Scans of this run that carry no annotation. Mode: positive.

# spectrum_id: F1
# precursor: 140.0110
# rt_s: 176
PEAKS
1) 70.9777[8]
2) 78.9962[18]
3) 79.0158[7]
4) 79.9765[6]
5) 80.0237[6]
6) 80.9903[7]
7) 87.9983[7]
8) 90.9893[15]
9) 97.0077[79]
10) 99.0036[100]
11) 107.9591[4]
12) 108.9711[8]
13) 109.0031[16]
14) 110.0117[6]
15) 122.9870[5]
16) 123.9725[13]
17) 124.9666[28]
18) 125.9713[7]

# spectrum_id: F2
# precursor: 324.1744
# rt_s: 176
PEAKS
1) 130.0668[20]
2) 153.8938[22]
3) 155.0617[24]
4) 156.0685[35]
5) 157.0756[44]
6) 158.0847[29]
7) 159.0066[22]
8) 168.0799[13]
9) 169.0757[28]
10) 183.0938[17]
11) 185.0708[21]
12) 186.9300[43]
13) 187.0033[14]
14) 246.9325[16]
15) 255.0991[21]
16) 256.1086[100]
17) 268.1074[16]
18) 293.1671[12]

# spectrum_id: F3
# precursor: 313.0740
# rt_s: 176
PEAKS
1) 128.0659[9]
2) 137.0249[8]
3) 161.0274[21]
4) 162.0308[100]
5) 163.0375[10]
6) 168.0612[7]
7) 184.0457[8]
8) 187.0409[7]
9) 212.0490[29]
10) 213.0532[17]
11) 213.8922[8]
12) 240.0423[13]
13) 246.7327[6]
14) 281.0471[38]
15) 282.0491[11]
16) 298.0094[11]
17) 298.0471[68]
18) 313.0706[94]

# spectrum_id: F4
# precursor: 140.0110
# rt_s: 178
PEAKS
1) 76.9600[12]
2) 78.9617[12]
3) 78.9962[78]
4) 80.9921[34]
5) 84.9799[15]
6) 97.0073[72]
7) 99.0040[100]
8) 104.9676[15]
9) 106.9563[8]
10) 110.0094[14]
11) 110.9981[9]
12) 117.0138[38]
13) 124.9631[41]
14) 125.9680[24]
15) 127.9719[7]
16) 129.9726[9]

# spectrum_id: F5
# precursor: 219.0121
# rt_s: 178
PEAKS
1) 80.9928[5]
2) 97.9912[9]
3) 107.9624[5]
4) 117.0743[6]
5) 119.0844[5]
6) 121.9782[5]
7) 131.0844[5]
8) 140.9965[22]
9) 142.9712[6]
10) 143.9295[13]
11) 143.9502[6]
12) 143.9839[54]
13) 145.9783[6]
14) 150.9497[4]
15) 158.9548[8]
16) 159.0079[100]
17) 176.9596[5]
18) 201.0009[9]

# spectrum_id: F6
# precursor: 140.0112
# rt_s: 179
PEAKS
1) 76.9620[7]
2) 78.9952[46]
3) 79.0207[12]
4) 81.0191[11]
5) 86.9938[15]
6) 88.9919[7]
7) 90.9902[11]
8) 96.9699[7]
9) 97.0062[47]
10) 99.0053[100]
11) 106.0090[7]
12) 106.9536[18]
13) 111.0041[12]
14) 119.9900[13]
15) 122.9844[9]
16) 124.9661[24]
17) 124.9967[7]
18) 140.0081[7]

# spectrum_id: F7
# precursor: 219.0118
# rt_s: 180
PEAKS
1) 78.9943[5]
2) 91.0532[26]
3) 97.0064[7]
4) 99.0018[7]
5) 118.0799[5]
6) 126.0443[6]
7) 131.0855[9]
8) 140.9993[22]
9) 143.9269[8]
10) 143.9846[48]
11) 145.9746[6]
12) 158.9572[15]
13) 159.0073[100]
14) 162.9772[6]
15) 173.1340[6]
16) 194.9892[6]
17) 201.1616[5]
18) 219.0087[8]

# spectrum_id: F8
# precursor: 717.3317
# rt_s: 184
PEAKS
1) 685.3033[100]
2) 686.3094[43]
3) 687.3156[10]
4) 699.2525[5]
5) 717.3304[60]

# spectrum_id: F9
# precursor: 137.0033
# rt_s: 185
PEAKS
1) 77.9849[20]
2) 86.0029[20]
3) 86.9920[69]
4) 87.9265[5]
5) 87.9998[8]
6) 95.0093[100]
7) 95.9987[58]
8) 104.0144[45]
9) 107.0019[4]
10) 116.0073[5]

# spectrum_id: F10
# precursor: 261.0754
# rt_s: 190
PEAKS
1) 79.0191[100]
2) 86.0009[27]
3) 91.0555[20]
4) 95.0082[97]
5) 104.0145[46]
6) 115.0066[45]
7) 116.0061[99]
8) 125.0118[41]
9) 133.0179[41]
10) 143.0017[29]
11) 146.0073[56]
12) 151.0309[19]
13) 152.9846[25]
14) 170.0704[23]
15) 179.0234[32]
16) 219.0681[41]
17) 221.0838[18]
18) 251.0951[20]

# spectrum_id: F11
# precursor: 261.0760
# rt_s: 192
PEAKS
1) 79.0206[91]
2) 86.0035[36]
3) 91.0587[35]
4) 95.0094[80]
5) 96.0065[36]
6) 100.9838[23]
7) 104.0137[100]
8) 105.0699[43]
9) 115.0097[40]
10) 116.0063[64]
11) 119.0861[27]
12) 121.0249[32]
13) 131.0865[60]
14) 133.0192[23]
15) 145.0985[29]
16) 219.0724[46]
17) 237.0797[31]
18) 239.0963[49]

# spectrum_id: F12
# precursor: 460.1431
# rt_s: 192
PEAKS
1) 85.0489[7]
2) 130.0628[5]
3) 177.0213[98]
4) 178.0235[9]
5) 191.0350[8]
6) 197.1140[6]
7) 200.0459[6]
8) 239.0695[6]
9) 240.1041[53]
10) 252.0853[6]
11) 268.0979[74]
12) 269.1032[11]
13) 283.1230[100]
14) 284.1234[31]
15) 301.0799[5]
16) 304.9969[6]
17) 317.0894[8]
18) 382.1856[6]

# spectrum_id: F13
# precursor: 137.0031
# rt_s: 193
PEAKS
1) 71.0073[5]
2) 76.9977[6]
3) 77.9867[44]
4) 86.0035[27]
5) 86.9929[61]
6) 87.9956[7]
7) 95.0095[100]
8) 95.9997[70]
9) 97.0049[5]
10) 99.0049[6]
11) 103.9896[4]
12) 104.0147[57]

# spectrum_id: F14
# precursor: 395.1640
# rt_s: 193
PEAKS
1) 189.0559[16]
2) 205.0644[11]
3) 235.0751[13]
4) 242.0601[28]
5) 264.0782[14]
6) 274.0891[39]
7) 295.0953[23]
8) 300.0669[12]
9) 302.0817[24]
10) 321.1025[11]
11) 322.0992[12]
12) 332.0902[14]
13) 336.1254[37]
14) 337.1262[12]
15) 363.1342[100]
16) 364.1298[33]
17) 368.1456[19]
18) 395.1691[14]

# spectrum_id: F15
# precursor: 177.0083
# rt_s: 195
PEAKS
1) 77.9887[8]
2) 86.0029[36]
3) 86.9928[12]
4) 95.0091[100]
5) 96.0057[34]
6) 97.0037[6]
7) 104.0141[40]
8) 105.0127[9]
9) 107.0027[7]
10) 107.9955[5]
11) 108.9965[5]
12) 116.0064[21]
13) 117.0035[18]
14) 125.0114[11]
15) 146.0092[5]
16) 147.0068[11]

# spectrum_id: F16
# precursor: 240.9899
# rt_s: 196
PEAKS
1) 71.9561[7]
2) 84.9597[100]
3) 94.9543[5]
4) 102.9715[15]
5) 110.9777[4]
6) 121.9959[9]
7) 134.9792[4]
8) 136.9188[4]
9) 140.0036[11]
10) 150.9708[5]
11) 155.9360[4]
12) 162.9758[12]
13) 180.9878[63]
14) 189.0061[5]
15) 195.1210[4]
16) 199.0008[17]

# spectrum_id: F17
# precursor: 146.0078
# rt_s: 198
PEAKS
1) 72.9350[23]
2) 77.9873[23]
3) 86.0023[24]
4) 86.9927[74]
5) 87.9068[12]
6) 90.9523[25]
7) 95.0091[86]
8) 95.9992[100]
9) 100.9436[15]
10) 104.0083[29]
11) 108.9690[20]
12) 116.0044[17]
13) 117.9756[11]
14) 120.9362[13]
15) 125.9612[14]
16) 126.9800[11]
17) 134.9166[16]
18) 136.9179[19]

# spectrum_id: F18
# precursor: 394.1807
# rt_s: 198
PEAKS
1) 135.0928[100]
2) 173.0495[6]
3) 194.0982[8]
4) 196.0786[8]
5) 210.0918[6]
6) 215.0249[9]
7) 233.0353[7]
8) 237.1363[7]
9) 242.0742[7]
10) 248.1053[6]
11) 251.1529[6]
12) 257.0120[7]
13) 262.1258[11]
14) 325.1595[7]
15) 339.1641[7]
16) 352.1624[6]
17) 367.1655[30]
18) 368.1613[8]

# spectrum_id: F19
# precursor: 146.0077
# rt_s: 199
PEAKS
1) 69.9341[14]
2) 70.9563[22]
3) 72.9373[8]
4) 77.9725[13]
5) 77.9874[11]
6) 86.0035[42]
7) 86.9939[39]
8) 90.9427[28]
9) 91.0704[10]
10) 95.0096[100]
11) 104.0149[24]
12) 106.9808[8]
13) 107.9878[12]
14) 108.9620[8]
15) 116.0063[15]
16) 116.9088[21]
17) 117.9392[7]
18) 134.9182[25]

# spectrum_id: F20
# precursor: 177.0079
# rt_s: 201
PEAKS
1) 76.9986[6]
2) 86.0028[25]
3) 86.9926[19]
4) 87.9998[15]
5) 95.0098[100]
6) 96.0067[29]
7) 97.0049[5]
8) 104.0153[61]
9) 105.0137[10]
10) 107.0016[8]
11) 116.0072[38]
12) 117.0051[24]
13) 117.9999[11]
14) 125.0114[8]
15) 126.0107[8]
16) 147.0090[13]

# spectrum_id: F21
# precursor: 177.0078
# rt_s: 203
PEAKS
1) 76.9978[6]
2) 77.9873[8]
3) 86.0019[51]
4) 86.9994[13]
5) 87.9993[6]
6) 95.0091[100]
7) 96.0060[35]
8) 97.0051[7]
9) 104.0154[64]
10) 105.0152[11]
11) 108.9974[16]
12) 116.0058[28]
13) 117.0046[29]
14) 117.9998[8]
15) 125.0131[17]
16) 126.0086[10]
17) 146.0079[5]

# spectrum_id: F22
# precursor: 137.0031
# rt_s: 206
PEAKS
1) 76.9954[10]
2) 77.9866[32]
3) 86.0031[34]
4) 86.9916[86]
5) 87.9263[4]
6) 95.0090[100]
7) 96.0002[98]
8) 97.0016[5]
9) 98.9992[4]
10) 104.0154[55]
11) 105.0058[7]
12) 116.0055[19]
13) 118.9936[5]
14) 125.0133[5]
15) 126.0000[6]

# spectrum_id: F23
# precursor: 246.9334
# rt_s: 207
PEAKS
1) 90.9027[22]
2) 108.9151[22]
3) 109.9794[7]
4) 110.9115[7]
5) 126.9227[13]
6) 140.9980[32]
7) 143.0099[21]
8) 143.9826[20]
9) 153.8954[28]
10) 159.0071[72]
11) 160.0062[8]
12) 168.9181[44]
13) 168.9957[23]
14) 171.9054[97]
15) 186.9281[100]
16) 187.0019[41]
17) 189.8999[10]
18) 191.9133[8]

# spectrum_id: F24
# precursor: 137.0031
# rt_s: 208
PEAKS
1) 76.9963[9]
2) 77.9866[31]
3) 86.0030[41]
4) 86.9913[100]
5) 87.9972[7]
6) 95.0092[98]
7) 95.9983[83]
8) 97.0039[6]
9) 98.0004[6]
10) 104.0150[62]
11) 108.0103[9]
12) 116.0054[16]
13) 125.0120[6]

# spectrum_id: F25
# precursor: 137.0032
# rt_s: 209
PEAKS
1) 76.9985[8]
2) 77.9876[23]
3) 86.0028[28]
4) 86.9475[5]
5) 86.9922[58]
6) 87.9956[15]
7) 95.0089[100]
8) 95.9990[61]
9) 104.0142[48]
10) 105.0052[5]
11) 116.0053[7]

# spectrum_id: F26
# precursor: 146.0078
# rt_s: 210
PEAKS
1) 72.9348[7]
2) 74.0169[19]
3) 77.9882[10]
4) 86.0044[39]
5) 86.9930[19]
6) 87.9891[10]
7) 90.9480[20]
8) 95.0104[100]
9) 95.9991[25]
10) 97.0038[13]
11) 97.9983[10]
12) 100.9799[19]
13) 104.0145[29]
14) 106.9995[10]
15) 108.9569[8]
16) 116.0091[30]
17) 133.9980[9]
18) 135.9222[9]

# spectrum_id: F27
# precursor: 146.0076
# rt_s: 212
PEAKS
1) 72.9381[10]
2) 76.9988[19]
3) 77.9894[25]
4) 78.0101[6]
5) 78.9665[8]
6) 86.0013[31]
7) 86.9941[35]
8) 87.9269[6]
9) 88.9684[5]
10) 95.0081[100]
11) 96.0007[25]
12) 96.1223[5]
13) 104.0112[23]
14) 104.0496[5]
15) 107.0040[9]
16) 116.0062[10]
17) 125.0094[6]
18) 134.9211[13]

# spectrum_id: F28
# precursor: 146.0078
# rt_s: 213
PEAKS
1) 77.9871[22]
2) 86.0016[51]
3) 86.9714[11]
4) 86.9935[54]
5) 89.9978[17]
6) 90.9485[39]
7) 95.0087[100]
8) 95.9981[56]
9) 97.0041[12]
10) 100.9429[20]
11) 102.9536[9]
12) 104.0165[85]
13) 106.9242[8]
14) 116.0091[9]
15) 118.9142[8]
16) 120.9400[14]
17) 122.9956[9]
18) 134.9175[11]

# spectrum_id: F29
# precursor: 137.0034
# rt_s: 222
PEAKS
1) 76.9966[5]
2) 77.9881[22]
3) 86.0054[29]
4) 86.9931[75]
5) 87.9281[4]
6) 87.9978[16]
7) 95.0096[100]
8) 95.9759[5]
9) 95.9994[66]
10) 97.0046[9]
11) 101.9988[5]
12) 104.0141[46]
13) 105.0094[5]
14) 109.9934[8]
15) 116.0071[5]
16) 125.0099[5]

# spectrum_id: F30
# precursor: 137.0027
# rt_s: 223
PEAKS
1) 77.9875[26]
2) 80.0119[8]
3) 86.0016[17]
4) 86.9923[74]
5) 87.0458[7]
6) 87.9900[12]
7) 87.9996[12]
8) 94.9846[5]
9) 95.0104[92]
10) 95.9987[100]
11) 97.0011[19]
12) 104.0161[36]
13) 105.0145[7]
14) 107.0010[5]
15) 110.9612[4]
16) 113.0225[6]
17) 116.0071[15]
18) 120.9666[6]

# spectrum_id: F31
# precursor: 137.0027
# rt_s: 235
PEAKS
1) 76.9963[11]
2) 77.9321[4]
3) 77.9893[34]
4) 86.0025[21]
5) 86.9916[51]
6) 87.9972[8]
7) 95.0100[100]
8) 95.9986[36]
9) 97.0048[10]
10) 102.8549[4]
11) 103.9888[4]
12) 104.0150[37]
13) 107.0003[5]

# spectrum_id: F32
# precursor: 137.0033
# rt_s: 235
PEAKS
1) 70.9793[6]
2) 76.9901[6]
3) 77.9869[16]
4) 86.0022[40]
5) 86.9929[66]
6) 87.9277[4]
7) 95.0086[100]
8) 95.0726[6]
9) 95.9996[83]
10) 99.0077[4]
11) 100.9899[5]
12) 102.0034[7]
13) 104.0138[60]
14) 108.0081[4]
15) 109.9925[5]
16) 116.0065[10]
17) 119.9252[4]

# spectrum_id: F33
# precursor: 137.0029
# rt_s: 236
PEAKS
1) 73.9811[6]
2) 74.9727[9]
3) 76.9964[5]
4) 77.9860[18]
5) 78.9856[7]
6) 79.0207[7]
7) 85.8850[7]
8) 86.0032[33]
9) 86.9916[53]
10) 87.9965[5]
11) 95.0098[100]
12) 95.9317[6]
13) 95.9980[59]
14) 98.9921[5]
15) 104.0138[56]
16) 105.0021[7]
17) 118.9992[7]
18) 125.0099[5]

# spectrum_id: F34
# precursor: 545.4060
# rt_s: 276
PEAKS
1) 87.0418[1]
2) 90.9263[1]
3) 95.0859[1]
4) 163.1481[1]
5) 164.1114[1]
6) 168.9210[1]
7) 187.1039[1]
8) 201.1647[1]
9) 209.1496[1]
10) 350.2525[1]
11) 379.2688[1]
12) 387.2754[1]
13) 388.9588[1]
14) 438.5359[1]
15) 441.2102[1]
16) 524.9087[1]
17) 545.4046[100]

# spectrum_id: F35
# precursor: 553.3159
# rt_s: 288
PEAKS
1) 79.0191[6]
2) 175.0180[8]
3) 225.0453[15]
4) 251.0467[93]
5) 252.0480[19]
6) 283.0206[5]
7) 307.1109[94]
8) 309.1116[7]
9) 325.1185[5]
10) 355.0734[6]
11) 363.1100[7]
12) 363.1730[100]
13) 364.1689[16]
14) 371.0975[5]
15) 419.2353[77]
16) 420.2390[14]
17) 475.2979[35]
18) 476.3049[11]

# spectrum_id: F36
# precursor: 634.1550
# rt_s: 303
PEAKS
1) 91.0583[1]
2) 153.0893[1]
3) 184.9155[2]
4) 224.0595[1]
5) 227.0400[2]
6) 229.0390[1]
7) 275.1324[1]
8) 284.7971[1]
9) 286.0064[1]
10) 287.0027[1]
11) 302.0688[2]
12) 357.0663[2]
13) 358.0672[2]
14) 370.9055[1]
15) 373.0930[1]
16) 408.0273[1]
17) 428.8022[1]
18) 634.1544[100]

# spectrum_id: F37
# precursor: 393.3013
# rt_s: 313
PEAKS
1) 99.0509[20]
2) 107.9686[12]
3) 143.0006[19]
4) 149.0252[35]
5) 150.0283[24]
6) 171.0031[9]
7) 174.9172[6]
8) 175.0303[14]
9) 184.8752[8]
10) 184.8960[11]
11) 239.0110[6]
12) 251.0054[10]
13) 253.1790[13]
14) 353.1614[7]
15) 364.1360[7]
16) 393.3044[100]

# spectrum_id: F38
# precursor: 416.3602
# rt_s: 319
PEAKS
1) 79.0192[100]
2) 80.9464[16]
3) 81.0690[11]
4) 115.0952[12]
5) 120.0859[13]
6) 136.0895[12]
7) 150.1357[10]
8) 159.1210[12]
9) 190.9005[10]
10) 212.1977[9]
11) 251.2397[9]
12) 254.2551[12]
13) 257.0696[11]
14) 296.3163[10]
15) 303.2994[11]
16) 321.3141[35]
17) 338.1087[10]
18) 338.3485[25]

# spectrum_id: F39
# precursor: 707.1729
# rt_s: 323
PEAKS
1) 109.0997[3]
2) 169.0795[3]
3) 233.1948[3]
4) 265.0264[2]
5) 283.0486[2]
6) 299.0613[3]
7) 358.9748[2]
8) 359.0280[2]
9) 371.1272[3]
10) 371.1535[5]
11) 437.1841[3]
12) 487.9743[2]
13) 500.8354[3]
14) 522.9205[3]
15) 611.4744[3]
16) 685.5564[3]
17) 705.4847[3]
18) 707.1738[100]

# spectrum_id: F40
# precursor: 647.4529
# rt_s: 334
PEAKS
1) 168.0445[1]
2) 293.0600[1]
3) 405.1835[1]
4) 423.1971[3]
5) 424.1941[1]
6) 517.3560[1]
7) 535.2469[1]
8) 535.3251[12]
9) 536.3311[3]
10) 647.4515[100]

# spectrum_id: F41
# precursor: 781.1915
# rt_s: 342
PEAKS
1) 80.9460[2]
2) 91.0577[2]
3) 93.0588[2]
4) 223.0688[2]
5) 227.0318[2]
6) 268.9919[2]
7) 287.0058[2]
8) 287.0310[2]
9) 299.0648[3]
10) 300.0661[2]
11) 301.0586[2]
12) 302.0528[2]
13) 359.0626[2]
14) 361.0263[2]
15) 372.1063[2]
16) 373.0949[6]
17) 434.0853[2]
18) 781.1918[100]

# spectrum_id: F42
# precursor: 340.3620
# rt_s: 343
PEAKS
1) 71.0472[3]
2) 72.0428[3]
3) 88.0741[13]
4) 102.0921[2]
5) 107.0853[2]
6) 111.0827[4]
7) 125.1258[2]
8) 130.1201[2]
9) 167.0113[2]
10) 173.1707[2]
11) 186.1949[3]
12) 209.1209[2]
13) 220.0830[2]
14) 228.2475[3]
15) 238.0959[2]
16) 257.2693[2]
17) 322.3191[3]
18) 340.3585[100]

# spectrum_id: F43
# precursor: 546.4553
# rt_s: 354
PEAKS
1) 119.0859[5]
2) 282.3157[100]
3) 283.3179[18]
4) 298.3127[25]
5) 299.3138[5]
6) 502.4662[4]
7) 546.4543[46]

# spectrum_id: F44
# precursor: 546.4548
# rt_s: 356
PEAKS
1) 70.0639[7]
2) 105.0727[7]
3) 119.0820[9]
4) 147.0820[5]
5) 153.0315[6]
6) 171.0780[5]
7) 171.1164[6]
8) 207.9951[7]
9) 222.9112[5]
10) 282.2661[15]
11) 282.3178[97]
12) 283.3170[22]
13) 298.3067[42]
14) 299.3253[9]
15) 322.3076[6]
16) 335.3310[5]
17) 343.1393[5]
18) 546.4539[100]

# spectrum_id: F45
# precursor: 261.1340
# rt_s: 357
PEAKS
1) 79.0228[4]
2) 92.9429[5]
3) 110.9617[4]
4) 116.9740[4]
5) 119.0851[3]
6) 123.0784[5]
7) 135.0824[4]
8) 137.0526[5]
9) 152.9859[3]
10) 164.1075[6]
11) 170.9979[16]
12) 172.9741[6]
13) 220.8696[4]
14) 222.9007[4]
15) 228.8944[10]
16) 238.8784[6]
17) 255.9112[4]
18) 261.1311[100]

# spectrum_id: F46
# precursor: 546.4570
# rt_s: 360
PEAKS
1) 105.0709[5]
2) 119.0863[20]
3) 145.1028[6]
4) 159.1171[5]
5) 163.1109[8]
6) 282.3165[100]
7) 283.3154[17]
8) 298.3110[5]
9) 502.4689[9]
10) 503.4593[4]
11) 546.4543[79]

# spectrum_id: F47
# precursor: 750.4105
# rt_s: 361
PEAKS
1) 387.2100[4]
2) 693.3554[14]
3) 709.3828[100]
4) 710.3855[36]
5) 711.3842[29]

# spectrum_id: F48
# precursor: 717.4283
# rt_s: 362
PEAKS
1) 137.0971[6]
2) 151.1127[11]
3) 193.1619[13]
4) 441.2143[9]
5) 497.2794[100]
6) 498.2851[28]
7) 717.4286[65]

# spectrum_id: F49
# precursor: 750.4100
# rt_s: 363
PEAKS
1) 387.2115[4]
2) 487.1818[5]
3) 693.3570[18]
4) 694.3567[7]
5) 695.3579[4]
6) 709.3845[100]
7) 710.3865[40]
8) 711.3815[36]
9) 712.3815[5]

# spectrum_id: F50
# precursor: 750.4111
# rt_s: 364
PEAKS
1) 693.3572[18]
2) 694.3569[7]
3) 695.3588[4]
4) 709.3848[100]
5) 710.3867[41]
6) 711.3848[37]
7) 712.3918[5]

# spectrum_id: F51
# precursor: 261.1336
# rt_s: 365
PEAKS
1) 91.0540[9]
2) 107.0463[5]
3) 135.0029[5]
4) 145.0677[4]
5) 146.0699[4]
6) 152.9861[4]
7) 154.9450[11]
8) 164.9604[8]
9) 170.9942[13]
10) 173.0945[4]
11) 189.0031[5]
12) 194.0109[4]
13) 210.8851[4]
14) 228.8795[5]
15) 233.0000[4]
16) 233.8980[9]
17) 243.0526[4]
18) 261.1309[100]

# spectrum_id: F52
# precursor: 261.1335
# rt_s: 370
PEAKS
1) 152.9834[6]
2) 154.9474[6]
3) 170.9945[12]
4) 171.9971[7]
5) 176.0157[8]
6) 189.0167[6]
7) 194.0133[9]
8) 200.0608[8]
9) 206.1174[17]
10) 210.8591[8]
11) 210.8813[14]
12) 228.9039[5]
13) 237.9683[10]
14) 237.9940[7]
15) 238.8903[6]
16) 245.1208[7]
17) 245.1617[9]
18) 261.1304[100]

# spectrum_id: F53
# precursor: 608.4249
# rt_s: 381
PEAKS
1) 122.9391[2]
2) 128.9562[1]
3) 132.9949[2]
4) 157.0968[1]
5) 158.9635[1]
6) 219.9375[1]
7) 299.8741[2]
8) 310.3164[3]
9) 321.7239[3]
10) 344.9981[2]
11) 363.0543[2]
12) 372.1673[2]
13) 397.7872[2]
14) 496.5636[3]
15) 521.9818[2]
16) 539.1538[2]
17) 568.8564[2]
18) 608.4214[100]

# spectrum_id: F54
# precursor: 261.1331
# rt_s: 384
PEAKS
1) 94.9411[6]
2) 116.9756[5]
3) 122.0670[8]
4) 123.0405[5]
5) 133.1077[7]
6) 142.0782[5]
7) 152.9518[7]
8) 155.0460[5]
9) 170.9947[21]
10) 176.1903[8]
11) 191.0017[6]
12) 194.0106[12]
13) 196.0091[4]
14) 210.8847[7]
15) 220.1679[8]
16) 220.8786[6]
17) 246.9011[8]
18) 261.1322[100]

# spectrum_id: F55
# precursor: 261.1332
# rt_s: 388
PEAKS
1) 74.9351[5]
2) 115.0554[6]
3) 115.9684[5]
4) 120.0419[5]
5) 127.0499[4]
6) 131.0499[6]
7) 140.9308[5]
8) 144.9246[5]
9) 165.0658[6]
10) 173.9581[5]
11) 175.1121[5]
12) 209.9043[5]
13) 220.8763[12]
14) 228.8908[5]
15) 230.9766[5]
16) 233.0765[9]
17) 238.8815[9]
18) 261.1326[100]

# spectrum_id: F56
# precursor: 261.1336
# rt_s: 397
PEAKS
1) 92.9483[9]
2) 104.0618[5]
3) 105.0448[7]
4) 107.0875[8]
5) 120.9310[9]
6) 132.0965[8]
7) 135.0046[6]
8) 161.0979[5]
9) 170.9893[6]
10) 172.9584[7]
11) 176.0087[10]
12) 184.9343[7]
13) 190.9823[6]
14) 193.9970[9]
15) 228.9160[5]
16) 233.8857[5]
17) 251.9152[7]
18) 261.1307[100]

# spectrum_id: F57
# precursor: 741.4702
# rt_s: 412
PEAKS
1) 251.0479[8]
2) 327.0797[19]
3) 383.1406[33]
4) 384.1465[6]
5) 439.2041[53]
6) 440.2086[11]
7) 495.2680[90]
8) 496.2700[26]
9) 551.3301[50]
10) 552.3332[16]
11) 607.3960[77]
12) 608.3972[23]
13) 663.4578[100]
14) 664.4634[36]
15) 665.4638[7]
16) 685.4423[8]

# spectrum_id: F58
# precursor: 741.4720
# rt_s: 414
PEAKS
1) 251.0479[7]
2) 307.1126[6]
3) 327.0783[17]
4) 383.1404[40]
5) 384.1440[8]
6) 439.2037[51]
7) 440.2076[16]
8) 495.2670[100]
9) 496.2707[25]
10) 551.3298[50]
11) 552.3339[12]
12) 607.3937[69]
13) 608.3958[21]
14) 609.3971[7]
15) 663.4579[97]
16) 664.4609[31]
17) 665.4619[8]
18) 685.4335[7]

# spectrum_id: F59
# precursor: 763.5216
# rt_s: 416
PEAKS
1) 90.9731[4]
2) 101.0708[100]
3) 102.1289[13]
4) 685.4295[5]
5) 763.5270[12]

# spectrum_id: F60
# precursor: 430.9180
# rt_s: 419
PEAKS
1) 90.9745[52]
2) 92.9764[8]
3) 118.9710[7]
4) 119.0861[10]
5) 135.0847[8]
6) 158.0175[6]
7) 158.9653[100]
8) 176.9801[6]
9) 195.1014[6]
10) 213.0550[7]
11) 226.9517[97]
12) 242.8320[6]
13) 286.8267[7]
14) 295.0855[12]
15) 296.8640[6]
16) 320.9846[6]
17) 322.2963[9]
18) 362.9967[9]

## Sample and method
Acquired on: Maxis II HD Bruker q-TOF
Run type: standard
Study: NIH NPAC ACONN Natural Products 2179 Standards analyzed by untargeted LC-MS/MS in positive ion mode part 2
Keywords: Standards, Natural Products, NIH, Spectral libraries, Pure compounds
